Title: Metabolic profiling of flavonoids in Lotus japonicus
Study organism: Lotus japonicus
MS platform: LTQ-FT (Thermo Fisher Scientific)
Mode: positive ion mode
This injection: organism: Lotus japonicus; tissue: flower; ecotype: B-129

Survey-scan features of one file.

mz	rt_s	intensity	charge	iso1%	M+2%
680.631	3255	3.5e3	-	-	-
407.990	3257	2.8e3	-	-	-
551.857	3261	6.0e3	-	-	-
272.332	3261	3.4e3	-	-	-
270.304	3263	5.4e3	-	-	-
561.830	3263	3.8e3	-	-	-
420.688	3266	1.1e4	-	-	-
843.877	3269	1.1e4	-	-	-
1133.151	3272	1.1e4	-	-	-
270.141	3272	5.8e3	-	-	-
305.143	3272	5.3e3	-	-	-
203.095	3272	4.4e3	-	-	-
405.710	3276	4.9e3	-	-	-
1218.555	3276	4.5e3	-	-	-
235.180	3282	1.3e4	-	-	-
407.996	3285	4.7e3	-	-	-
1101.532	3285	3.8e3	-	-	-
405.203	3292	7.8e3	-	-	-
1105.707	3292	6.4e3	-	-	-
272.327	3292	5.3e3	-	-	-
203.094	3292	4.4e3	-	-	-
561.830	3292	3.8e3	-	-	-
304.641	3296	1.5e4	-	-	-
859.984	3296	6.5e3	-	-	-
1121.728	3296	6.4e3	-	-	-
405.459	3299	1.2e4	-	-	-
1030.389	3299	8.5e3	-	-	-
1133.654	3299	5.8e3	-	-	-
275.424	3299	4.0e3	-	-	-
235.180	3303	1.2e4	-	-	-
406.495	3306	8.0e3	-	-	-
309.998	3308	5.1e3	-	-	-
272.332	3308	4.7e3	-	-	-
561.845	3308	4.6e3	2	87	-
1163.565	3308	4.5e3	-	-	-
275.426	3308	3.4e3	-	-	-
820.994	3311	6.5e3	-	-	-
271.661	3311	3.6e3	-	-	-
843.879	3315	8.1e3	-	-	-
582.309	3315	6.0e3	-	-	-
551.844	3315	5.1e3	-	-	-
817.017	3315	4.0e3	-	-	-
409.491	3317	1.0e4	-	-	-
551.335	3317	5.1e3	-	-	-
1102.630	3317	4.3e3	-	-	-
405.710	3320	5.2e3	-	-	-
203.096	3320	3.0e3	-	-	-
420.692	3323	6.3e3	2	73	-
420.683	3323	5.1e3	-	-	-
271.665	3327	5.0e3	-	-	-
561.830	3327	4.5e3	-	-	-
818.915	3334	1.7e4	-	-	-
235.180	3334	1.2e4	-	-	-
409.492	3334	9.7e3	-	-	-
1031.390	3334	6.6e3	-	-	-
407.998	3334	4.3e3	-	-	-
814.948	3334	3.8e3	-	-	-
1217.552	3336	6.7e3	-	-	-
309.997	3336	6.4e3	-	-	-
1224.627	3336	6.4e3	-	-	-
1119.682	3339	7.9e3	-	-	-
406.497	3339	7.7e3	-	-	-
305.143	3339	5.3e3	-	-	-
367.238	3342	5.5e3	-	-	-
842.847	3342	4.8e3	2	74	-
1163.651	3345	4.5e3	-	-	-
550.864	3345	3.3e3	-	-	-
235.180	3349	9.8e3	-	-	-
609.258	3349	3.9e3	-	-	-
854.987	3355	5.2e3	-	-	-
561.845	3355	4.6e3	-	-	-
1335.866	3362	6.2e3	-	-	-
1105.706	3365	5.2e3	-	-	-
420.942	3365	4.2e3	-	-	-
551.858	3365	4.0e3	-	-	-
1119.654	3365	3.6e3	-	-	-
271.665	3369	4.4e3	-	-	-
816.948	3369	4.1e3	-	-	-
1125.638	3369	3.8e3	-	-	-
674.130	3372	6.1e3	-	-	-
480.984	3372	5.6e3	-	-	-
561.830	3382	5.1e3	-	-	-
821.907	3382	5.0e3	-	-	-
812.918	3386	3.1e3	-	-	-
818.913	3389	1.4e4	-	-	-
308.000	3393	5.4e3	-	-	-
270.306	3393	3.8e3	-	-	-
271.665	3400	3.6e3	-	-	-
